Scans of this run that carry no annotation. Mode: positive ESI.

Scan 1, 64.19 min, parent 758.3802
[184.073, 999] [367.319, 966] [758.381, 811] [369.335, 438] [392.292, 184] [395.351, 126] [339.288, 91] [146.981, 89] [390.277, 70] [294.315, 67].

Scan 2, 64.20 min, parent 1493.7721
[274.969, 999] [597.487, 150] [311.257, 134] [623.503, 132] [256.958, 129] [337.271, 123] [184.073, 79] [95.086, 78] [203.178, 47] [1298.431, 45].

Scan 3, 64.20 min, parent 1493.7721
[871.490, 999] [897.506, 988] [623.519, 284] [597.512, 282] [853.529, 67] [895.426, 56] [945.547, 50] [898.408, 42] [921.556, 39] [872.462, 39].

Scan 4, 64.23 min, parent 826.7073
[646.778, 999] [664.802, 791] [808.721, 693] [645.711, 245] [644.557, 167] [647.902, 139] [663.975, 135] [809.612, 124] [485.984, 98] [265.318, 90].

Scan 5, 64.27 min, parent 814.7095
[184.073, 999] [673.514, 445] [164.008, 183] [120.966, 119] [651.533, 118] [207.997, 112] [771.492, 50] [185.076, 46].

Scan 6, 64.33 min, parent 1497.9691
[274.969, 999] [184.073, 289] [1297.169, 226] [1268.503, 116] [256.957, 99] [275.971, 97] [276.974, 91] [601.491, 89] [599.504, 80] [781.343, 74].

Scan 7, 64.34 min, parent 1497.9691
[873.538, 999] [899.603, 933] [898.506, 921] [874.578, 906] [900.617, 755] [872.555, 734] [897.403, 552] [871.494, 353] [599.611, 302] [625.632, 260].

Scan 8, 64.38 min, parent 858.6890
[673.513, 999] [183.963, 803] [771.516, 430] [651.578, 187] [207.985, 122] [760.577, 97] [840.848, 41] [504.443, 39] [839.941, 37] [674.360, 36].

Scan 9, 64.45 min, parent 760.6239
[184.073, 999] [369.335, 600] [392.292, 101] [294.315, 46] [397.367, 45].

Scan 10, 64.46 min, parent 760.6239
[392.312, 999] [369.375, 247] [742.678, 148] [184.022, 138] [364.310, 67].

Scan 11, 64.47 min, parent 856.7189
[797.707, 999] [184.053, 465] [769.714, 455] [838.809, 319] [813.926, 304] [796.779, 292] [759.417, 247] [673.418, 196] [839.734, 184] [671.530, 183].

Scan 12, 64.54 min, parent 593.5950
[309.307, 999] [593.588, 851] [327.408, 512] [310.359, 199] [548.543, 177] [575.590, 130] [549.272, 89] [451.542, 65] [267.268, 55] [452.218, 52].

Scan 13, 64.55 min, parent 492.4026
[474.454, 999] [433.126, 624] [418.749, 554] [201.174, 517] [402.374, 478] [447.398, 447] [171.107, 418] [438.479, 312] [439.409, 307] [110.969, 293].

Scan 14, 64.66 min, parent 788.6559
[184.019, 999] [339.321, 158] [647.803, 142] [393.300, 98] [770.949, 84] [752.732, 81] [186.047, 48] [779.882, 45] [394.362, 44] [506.524, 43].

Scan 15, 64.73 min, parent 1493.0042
[895.463, 999] [896.480, 686] [877.733, 615] [871.504, 410] [872.554, 409] [893.553, 402] [875.521, 394] [917.596, 279] [918.505, 275] [894.548, 191].

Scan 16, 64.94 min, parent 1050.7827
[764.594, 999] [746.654, 364] [526.453, 362] [428.298, 333] [400.227, 245] [991.865, 219] [1032.936, 204] [991.251, 179] [889.821, 163] [725.854, 162].

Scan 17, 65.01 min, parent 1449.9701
[876.599, 999] [874.579, 559] [875.556, 357] [877.538, 340] [873.519, 334] [850.572, 264] [847.755, 238] [848.884, 233] [602.612, 204] [575.588, 186].

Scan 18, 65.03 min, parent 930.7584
[913.176, 999] [912.506, 853] [872.715, 605] [848.990, 574] [718.366, 433] [278.943, 398] [842.884, 383] [900.911, 366] [851.975, 350] [645.701, 263].

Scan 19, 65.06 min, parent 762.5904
[184.073, 999] [744.860, 207] [505.756, 128] [719.528, 123] [405.454, 100] [743.626, 70] [621.634, 60] [322.304, 59] [664.386, 55].

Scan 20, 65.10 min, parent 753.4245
[392.291, 999] [364.264, 520] [379.355, 514] [694.660, 449] [361.344, 366] [393.279, 303] [734.621, 297] [735.605, 284] [736.498, 237] [707.658, 231].

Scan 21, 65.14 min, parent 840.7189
[840.708, 999] [822.780, 721] [660.665, 342] [655.629, 314] [781.793, 232] [751.885, 191] [633.852, 125] [699.723, 118] [679.082, 102] [525.584, 101].

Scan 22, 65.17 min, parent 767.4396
[393.346, 999] [750.539, 627] [626.645, 494] [375.459, 469] [605.672, 229] [749.819, 200] [587.603, 182] [340.025, 155] [724.755, 97] [586.551, 92].

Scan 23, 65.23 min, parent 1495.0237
[897.516, 999] [871.467, 879] [898.562, 562] [872.615, 444] [919.591, 285] [875.592, 249] [894.562, 237] [853.615, 205] [893.508, 196] [623.589, 192].

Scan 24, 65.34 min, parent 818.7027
[567.286, 999] [754.781, 773] [184.053, 684] [761.731, 572] [639.037, 522] [730.781, 469] [552.443, 432] [793.246, 350] [637.446, 343] [652.758, 324].

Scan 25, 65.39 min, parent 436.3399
[98.984, 999] [149.023, 202] [154.123, 81] [159.049, 54] [330.683, 53] [106.851, 49] [297.783, 48] [149.144, 47] [390.471, 46] [303.166, 46].

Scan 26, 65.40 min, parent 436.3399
[391.348, 999] [324.058, 193] [324.995, 102] [419.341, 77] [110.992, 68] [418.378, 61] [322.947, 60] [296.147, 48] [331.170, 46] [282.247, 33].

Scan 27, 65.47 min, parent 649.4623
[442.333, 999] [443.339, 866] [593.484, 493] [441.349, 304] [592.492, 156] [386.338, 108] [387.259, 71] [348.150, 56] [385.287, 47] [349.228, 35].

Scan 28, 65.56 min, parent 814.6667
[197.080, 999] [184.073, 468] [756.358, 418] [673.514, 133] [95.085, 74] [164.008, 72] [149.132, 49] [120.966, 45] [109.101, 45] [121.101, 41].

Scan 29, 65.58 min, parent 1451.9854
[875.575, 999] [849.525, 783] [876.705, 777] [850.523, 683] [874.670, 668] [602.597, 642] [852.573, 461] [576.567, 417] [601.653, 407] [878.657, 317].

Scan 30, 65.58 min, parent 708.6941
[551.327, 999] [495.264, 769] [607.390, 460] [663.453, 83] [439.202, 56] [184.073, 35].

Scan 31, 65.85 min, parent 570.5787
[423.499, 999] [199.135, 434] [553.509, 364] [525.633, 293] [213.193, 222] [185.120, 220] [552.587, 190] [507.530, 61] [269.280, 54] [227.234, 41].

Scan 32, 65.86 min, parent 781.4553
[407.382, 999] [764.528, 401] [389.390, 387] [763.745, 186] [339.960, 185] [738.670, 56] [393.410, 37] [390.255, 32] [598.402, 30].

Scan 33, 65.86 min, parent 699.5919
[429.378, 999] [681.662, 609] [357.245, 491] [375.359, 171] [269.284, 82] [385.400, 45] [431.361, 36] [682.865, 33].

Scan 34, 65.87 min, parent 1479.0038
[876.558, 999] [877.550, 863] [875.590, 602] [602.669, 290] [601.694, 246] [878.689, 210] [603.688, 200] [874.556, 189] [604.619, 113] [879.686, 106].

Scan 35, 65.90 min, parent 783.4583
[407.417, 999] [409.424, 886] [766.390, 644] [408.434, 492] [724.670, 315] [391.439, 263] [340.084, 170] [765.282, 162] [342.098, 123] [184.040, 120].

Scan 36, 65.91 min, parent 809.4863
[629.731, 999] [750.737, 847] [647.616, 490] [184.078, 267] [792.018, 234] [185.014, 229] [735.525, 187] [699.937, 164] [564.477, 152] [753.473, 152].

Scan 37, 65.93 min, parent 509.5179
[455.531, 999] [454.504, 195] [435.533, 126] [434.421, 88] [456.142, 53] [337.354, 46] [437.514, 40] [491.462, 39] [453.360, 35] [340.113, 34].

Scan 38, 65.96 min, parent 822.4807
[642.794, 999] [804.563, 539] [792.839, 398] [805.955, 339] [396.461, 295] [660.903, 246] [539.789, 234] [750.919, 205] [766.317, 175].

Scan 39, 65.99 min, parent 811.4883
[183.975, 999] [631.735, 999] [649.742, 304] [630.687, 273] [713.573, 243] [793.889, 208] [752.600, 168] [529.555, 166] [794.748, 148] [628.734, 118].

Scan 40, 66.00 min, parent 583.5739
[565.410, 999] [511.484, 378] [575.178, 233] [527.386, 201] [439.474, 133] [504.491, 128] [221.184, 108] [541.017, 106] [530.774, 78] [249.015, 62].

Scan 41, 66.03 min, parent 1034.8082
[627.639, 999] [1017.291, 156] [1016.394, 130] [628.593, 86] [650.719, 56] [402.319, 54] [807.613, 45] [489.439, 36] [741.959, 31].

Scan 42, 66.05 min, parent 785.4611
[726.576, 999] [408.667, 829] [767.709, 449] [409.711, 379] [768.668, 323] [533.653, 300] [741.788, 296] [185.090, 270] [602.762, 253] [724.628, 226].

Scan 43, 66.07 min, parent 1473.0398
[897.552, 999] [871.633, 886] [875.612, 861] [873.615, 851] [849.554, 677] [874.467, 531] [850.559, 509] [898.591, 497] [575.589, 407] [876.615, 351].

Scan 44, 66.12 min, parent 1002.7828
[984.959, 999] [975.074, 458] [939.991, 367] [697.256, 349] [984.009, 297] [739.897, 256] [985.933, 255] [341.124, 251] [550.283, 245] [986.820, 228].

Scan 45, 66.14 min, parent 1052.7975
[1035.044, 999] [1004.892, 656] [848.924, 520] [526.537, 509] [998.831, 465] [974.477, 445] [994.187, 361] [766.653, 246] [920.015, 217] [793.669, 198].

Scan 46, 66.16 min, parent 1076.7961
[1034.130, 999] [1035.900, 676] [809.558, 414] [1058.989, 398] [347.271, 145].

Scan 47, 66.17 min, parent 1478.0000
[274.969, 999] [602.521, 184] [601.517, 163] [256.957, 117] [603.531, 96] [1298.301, 91] [275.975, 61] [276.972, 53] [1224.884, 49] [827.963, 45].

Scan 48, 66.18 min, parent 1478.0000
[876.567, 999] [875.594, 843] [877.524, 499] [602.580, 298] [601.576, 223] [874.530, 220] [850.581, 212] [902.725, 194] [878.664, 185] [901.718, 166].

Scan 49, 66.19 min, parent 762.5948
[184.095, 999] [743.951, 506] [726.097, 219] [387.266, 195] [368.074, 164] [690.727, 141] [719.458, 128] [394.703, 128] [529.255, 106] [271.191, 101].

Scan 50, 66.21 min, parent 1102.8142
[1043.915, 999] [1084.984, 922] [792.736, 914] [1042.882, 752] [550.462, 486] [1046.702, 450] [1085.760, 328] [774.729, 325] [568.384, 258] [468.407, 250].

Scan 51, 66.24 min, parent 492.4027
[447.331, 999] [474.529, 136] [432.178, 37] [456.523, 33].

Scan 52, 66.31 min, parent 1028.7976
[998.935, 999] [897.081, 351] [993.146, 335] [746.673, 284] [961.967, 279] [1012.103, 255] [990.793, 248] [972.638, 209] [579.660, 209] [1026.632, 208].

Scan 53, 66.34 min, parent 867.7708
[687.760, 999] [705.899, 445] [705.117, 233] [706.815, 156] [809.893, 129] [808.466, 128] [832.049, 106] [686.782, 103] [689.891, 70] [439.531, 66].

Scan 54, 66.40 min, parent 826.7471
[808.766, 999] [646.750, 436] [810.211, 219] [513.461, 211] [768.827, 186] [457.376, 181] [756.955, 168] [617.574, 163] [430.388, 123] [562.662, 121].

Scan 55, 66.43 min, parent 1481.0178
[878.807, 999] [877.657, 759] [876.610, 529] [879.891, 446] [1055.650, 334] [1463.238, 332] [845.517, 296] [875.694, 287] [851.984, 275] [901.667, 267].

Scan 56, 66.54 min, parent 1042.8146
[658.552, 999] [560.576, 841] [310.310, 203] [385.273, 138] [640.542, 56] [578.585, 42].

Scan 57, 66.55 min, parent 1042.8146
[658.671, 999] [1024.906, 397] [635.647, 125] [578.691, 89] [560.806, 72] [593.864, 46] [1024.034, 32] [910.915, 31].

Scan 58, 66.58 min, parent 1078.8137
[1060.448, 999] [992.109, 996] [1059.638, 987] [1004.284, 835] [1062.130, 736] [428.354, 601] [991.334, 551] [1061.299, 505] [1022.689, 484] [441.443, 283].

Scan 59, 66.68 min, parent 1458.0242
[1439.327, 999] [806.628, 580] [669.368, 568] [848.752, 438] [882.398, 344] [1162.902, 310] [1402.524, 287] [1440.689, 253] [1286.676, 250] [603.841, 244].

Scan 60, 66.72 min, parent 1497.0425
[871.680, 999] [900.678, 928] [899.661, 812] [872.536, 743] [875.544, 638] [597.607, 580] [874.586, 522] [921.644, 417] [873.672, 351] [898.842, 335].

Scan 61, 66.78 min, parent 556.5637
[539.414, 999] [556.557, 858] [538.427, 215] [498.388, 103] [496.580, 79] [493.505, 77] [475.367, 69] [371.229, 62] [245.102, 60] [176.940, 55].

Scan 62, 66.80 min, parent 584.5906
[567.756, 999] [568.632, 872] [529.813, 448] [539.362, 389] [544.121, 356] [566.509, 356] [299.193, 338] [455.535, 306] [170.116, 273] [446.544, 259].

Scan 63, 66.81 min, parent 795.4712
[615.747, 999] [614.678, 439] [633.759, 437] [778.122, 233] [617.314, 196] [632.750, 192] [613.906, 176] [347.120, 87] [282.310, 70] [654.707, 69].

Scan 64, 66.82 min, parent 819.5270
[505.740, 999] [759.857, 993] [747.663, 990] [801.895, 977] [450.407, 819] [722.790, 786] [567.237, 783] [593.747, 768] [607.541, 765] [677.880, 670].

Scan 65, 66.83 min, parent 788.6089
[184.002, 999] [770.785, 121] [392.269, 114] [420.327, 45] [603.627, 41].

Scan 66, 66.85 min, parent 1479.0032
[274.969, 999] [603.530, 238] [604.536, 202] [602.521, 173] [601.517, 166] [256.958, 143] [276.973, 92] [1298.238, 91] [1403.134, 72] [265.253, 66].

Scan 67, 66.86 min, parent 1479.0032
[878.584, 999] [877.564, 951] [876.573, 837] [875.511, 704] [603.593, 401] [604.586, 282] [601.556, 254] [602.588, 233] [879.534, 224] [605.634, 72].

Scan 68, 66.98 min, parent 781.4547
[601.731, 999] [763.656, 455] [738.902, 413] [329.258, 345] [619.532, 317] [751.502, 240] [277.223, 226] [722.927, 210] [693.609, 172] [358.934, 161].

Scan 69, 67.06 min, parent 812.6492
[632.776, 999] [794.894, 664] [650.712, 543] [184.026, 296] [714.490, 263] [631.680, 260] [634.770, 197] [793.762, 147] [753.784, 146] [649.748, 143].

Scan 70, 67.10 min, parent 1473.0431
[897.643, 999] [898.681, 835] [873.613, 817] [872.647, 764] [875.670, 660] [849.633, 539] [601.713, 451] [876.613, 442] [871.471, 434] [878.251, 380].

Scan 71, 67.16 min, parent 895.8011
[878.005, 999] [567.631, 597] [836.760, 446] [585.574, 395] [860.073, 326] [876.978, 290] [834.597, 254] [880.496, 212] [568.623, 209] [823.966, 206].

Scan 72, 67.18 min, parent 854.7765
[627.264, 999] [577.607, 968] [837.438, 939] [822.635, 910] [757.521, 880] [809.108, 818] [826.965, 746] [199.083, 744] [723.848, 598] [791.786, 570].

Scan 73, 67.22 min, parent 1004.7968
[987.068, 999] [986.130, 339] [945.950, 300] [988.132, 253] [455.503, 189] [958.920, 161] [969.153, 160] [968.361, 154] [999.786, 149] [353.248, 147].

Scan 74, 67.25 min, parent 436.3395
[391.419, 999] [323.016, 232] [418.513, 227] [324.272, 115] [419.374, 101] [172.181, 65] [325.007, 63] [395.438, 46] [377.254, 41] [210.829, 40].

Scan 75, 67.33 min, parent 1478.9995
[877.574, 999] [875.575, 987] [876.562, 400] [603.615, 333] [878.552, 271] [601.588, 270] [901.517, 248] [851.576, 177] [604.664, 134] [902.541, 125].

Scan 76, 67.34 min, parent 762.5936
[184.017, 999] [184.993, 76].

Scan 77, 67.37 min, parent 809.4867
[435.407, 999] [792.471, 269] [340.018, 169] [184.092, 54] [790.911, 42] [750.750, 36].

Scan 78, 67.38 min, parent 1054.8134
[995.729, 999] [1037.063, 588] [768.580, 347] [526.548, 257] [1038.227, 180] [798.324, 166] [935.989, 142] [1010.914, 140] [312.371, 117] [993.023, 113].

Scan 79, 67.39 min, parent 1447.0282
[872.502, 999] [897.548, 680] [849.476, 578] [871.657, 528] [823.511, 432] [597.642, 397] [575.553, 362] [874.541, 350] [853.479, 329] [850.709, 324].

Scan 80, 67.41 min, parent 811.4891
[435.474, 999] [437.458, 781] [794.383, 727] [436.444, 584] [417.418, 476] [183.953, 357] [419.457, 320] [752.583, 202] [751.544, 195] [340.068, 109].

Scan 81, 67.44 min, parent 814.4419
[814.443, 999] [184.073, 961] [673.516, 397] [164.007, 155] [120.966, 141] [651.530, 132] [423.383, 112] [106.850, 68] [702.274, 57] [196.106, 54].

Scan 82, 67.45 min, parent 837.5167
[791.806, 999] [653.612, 896] [820.950, 825] [776.058, 780] [779.734, 768] [778.806, 656] [184.060, 636] [773.859, 536] [658.828, 497] [340.278, 443].

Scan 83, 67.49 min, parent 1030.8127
[970.861, 999] [1012.229, 696] [995.225, 468] [988.916, 442] [974.831, 360] [577.552, 232] [541.102, 225] [1000.397, 214] [994.431, 213] [747.373, 200].

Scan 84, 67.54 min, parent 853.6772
[817.800, 999] [834.897, 988] [793.821, 942] [809.467, 647] [708.677, 609] [770.510, 489] [597.408, 476] [794.988, 430] [836.244, 394] [702.541, 348].

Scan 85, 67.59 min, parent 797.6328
[797.632, 999] [197.080, 833] [198.084, 380] [199.085, 81] [109.101, 46] [95.085, 36] [766.615, 33] [135.117, 29] [149.132, 27] [123.117, 25].

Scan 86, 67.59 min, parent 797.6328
[197.029, 999] [765.690, 447] [198.044, 369] [617.752, 264] [600.721, 248] [601.618, 187] [701.697, 184] [647.662, 177] [613.706, 165] [779.892, 156].

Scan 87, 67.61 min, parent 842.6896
[824.848, 999] [797.831, 639] [657.736, 526] [420.458, 471] [197.102, 367] [392.333, 256] [523.552, 179] [198.058, 160] [448.493, 150] [779.836, 149].

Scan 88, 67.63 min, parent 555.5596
[555.560, 999] [537.607, 407] [498.413, 337] [499.416, 258] [541.375, 186] [357.098, 163] [290.955, 129] [305.305, 77] [441.709, 61] [443.453, 56].

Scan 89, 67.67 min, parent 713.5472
[197.044, 999] [695.683, 390] [440.533, 312] [681.673, 250] [517.652, 246] [696.816, 212] [552.642, 179] [580.776, 168] [631.635, 137] [412.484, 135].

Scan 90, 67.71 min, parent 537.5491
[483.426, 999] [465.544, 669] [463.508, 443] [519.555, 395] [484.378, 329] [197.044, 302] [502.593, 258] [481.365, 236] [209.229, 229] [482.540, 227].

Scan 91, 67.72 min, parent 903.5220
[902.613, 999] [903.557, 728].

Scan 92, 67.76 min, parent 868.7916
[850.805, 999] [771.835, 879] [574.527, 662] [836.901, 615] [834.225, 576] [464.428, 565] [571.647, 544] [573.592, 509] [455.487, 455] [587.409, 368].

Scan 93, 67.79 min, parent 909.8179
[891.974, 999] [891.217, 682] [851.934, 321] [881.881, 312] [492.574, 258] [650.579, 223] [629.289, 199] [657.456, 187] [786.730, 165] [505.545, 161].

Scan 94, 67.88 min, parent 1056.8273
[1039.036, 999] [997.838, 800] [504.361, 726] [996.919, 505] [792.717, 491] [999.871, 358] [1039.873, 335] [873.793, 334] [651.093, 310] [769.756, 302].

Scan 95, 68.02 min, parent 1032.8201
[703.416, 999] [588.681, 575] [614.647, 565] [803.458, 313] [704.522, 285] [616.771, 214] [606.813, 145] [1016.457, 143] [443.431, 142] [455.892, 140].

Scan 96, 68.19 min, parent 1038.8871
[1020.906, 999] [975.877, 910] [577.484, 444] [1003.931, 335] [1021.858, 274] [313.236, 266] [424.014, 224] [595.661, 214] [979.922, 211] [898.132, 201].

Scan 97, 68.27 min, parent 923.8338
[649.610, 999] [650.697, 769] [906.065, 597] [905.088, 195] [363.339, 178] [764.551, 175] [783.686, 163] [865.597, 158] [778.717, 157] [862.140, 152].

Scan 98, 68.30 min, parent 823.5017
[184.072, 999] [95.085, 605] [131.076, 427] [610.937, 418] [754.204, 391] [380.429, 390] [294.915, 381] [276.888, 380] [529.339, 371] [167.089, 366].

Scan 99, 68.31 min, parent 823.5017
[805.875, 999] [659.486, 426] [804.953, 356] [744.933, 346] [643.631, 317] [816.125, 311] [781.954, 285] [359.376, 282] [751.904, 267] [293.313, 267].

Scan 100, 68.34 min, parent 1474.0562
[274.968, 999] [575.504, 117] [1297.480, 111] [256.957, 96] [278.940, 82] [576.499, 82] [265.255, 71] [604.540, 66] [95.085, 64] [603.532, 56].

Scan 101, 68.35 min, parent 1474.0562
[899.535, 999] [871.463, 783] [900.517, 699] [849.478, 661] [850.575, 513] [872.573, 470] [877.548, 439] [897.516, 378] [898.505, 371] [851.473, 357].

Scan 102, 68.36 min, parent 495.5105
[439.229, 999] [341.338, 382] [327.306, 342] [355.344, 285] [369.350, 275] [397.398, 272] [383.329, 267] [411.399, 258] [271.198, 201] [425.438, 168].

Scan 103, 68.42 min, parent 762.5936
[183.985, 999] [184.951, 95] [186.047, 32].

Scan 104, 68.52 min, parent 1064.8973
[1046.996, 999] [1001.978, 416] [1004.985, 363] [1029.067, 179] [924.089, 176] [784.805, 167] [285.254, 159] [986.766, 158] [881.866, 149] [1005.672, 149].

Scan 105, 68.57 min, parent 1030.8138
[970.820, 999] [264.220, 183] [846.864, 172] [612.708, 161] [630.800, 74] [971.849, 72] [969.860, 66] [614.779, 63] [1012.109, 43].

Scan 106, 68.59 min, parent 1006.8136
[989.165, 999] [988.341, 994] [605.568, 961] [587.718, 841] [822.883, 581] [265.334, 508] [501.691, 500] [559.096, 490] [264.298, 486] [767.650, 461].

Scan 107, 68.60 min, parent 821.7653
[184.072, 999] [167.980, 399] [124.937, 371] [185.990, 296] [778.475, 290] [691.488, 192] [113.906, 190] [410.011, 185] [496.513, 181] [556.673, 174].

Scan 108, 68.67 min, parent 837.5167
[464.488, 999] [446.442, 484] [463.493, 314] [653.638, 281] [821.529, 246] [445.497, 182] [791.601, 138] [340.022, 104] [820.672, 83] [761.678, 74].

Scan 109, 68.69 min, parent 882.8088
[795.482, 999] [278.939, 628] [184.074, 449] [741.439, 328] [207.998, 324] [507.511, 273] [864.874, 258] [305.979, 212] [877.198, 190] [387.376, 188].

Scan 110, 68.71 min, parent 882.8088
[864.974, 999] [847.012, 544] [795.617, 443] [600.267, 384] [863.844, 353] [730.801, 312] [627.675, 301] [334.319, 274] [608.632, 246] [583.577, 243].

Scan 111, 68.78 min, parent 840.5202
[464.663, 999] [655.684, 825] [823.666, 434] [822.870, 343] [463.407, 294] [466.562, 229] [465.740, 220] [780.750, 188] [754.101, 141] [782.851, 137].

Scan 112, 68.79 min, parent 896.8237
[826.802, 999] [601.582, 717] [493.691, 616] [879.036, 601] [837.948, 591] [809.859, 544] [613.529, 453] [810.798, 436] [284.234, 433] [621.428, 402].

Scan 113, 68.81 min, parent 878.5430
[604.747, 999] [859.882, 499] [860.996, 491] [841.984, 268] [597.590, 197] [622.469, 196] [817.613, 188] [593.780, 186] [754.322, 169] [433.498, 166].

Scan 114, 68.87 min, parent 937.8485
[685.633, 999] [617.585, 732] [920.112, 719] [880.586, 552] [919.302, 498] [867.366, 462] [621.622, 397] [909.145, 371] [812.020, 357] [671.698, 353].

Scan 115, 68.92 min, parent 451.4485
[397.443, 999] [377.401, 194] [379.431, 80] [433.450, 52] [163.137, 34].

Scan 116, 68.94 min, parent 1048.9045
[602.696, 999] [620.715, 362] [429.411, 304] [630.757, 267] [264.303, 219] [1030.979, 125] [411.304, 111] [604.759, 56] [622.802, 52] [868.832, 49].

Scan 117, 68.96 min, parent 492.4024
[475.054, 999] [476.937, 632] [428.402, 347] [184.078, 321] [270.975, 223] [480.095, 212] [420.354, 125] [366.243, 118] [240.941, 109] [266.784, 98].

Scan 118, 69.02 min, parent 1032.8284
[613.650, 999] [264.224, 981] [972.932, 525] [612.622, 516] [631.696, 457] [587.579, 413] [265.208, 391] [614.707, 372] [973.869, 366] [974.843, 255].

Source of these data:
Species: Mus musculus
MS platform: LTQ Orbitrap Velos
Time: 1 days
Extract: MPLEx chloroform/methanol, lipid phase
Method: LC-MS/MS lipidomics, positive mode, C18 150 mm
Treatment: West Nile virus E218A mutant
Material: brain cortex
Strain: C57BL/6J
Dataset: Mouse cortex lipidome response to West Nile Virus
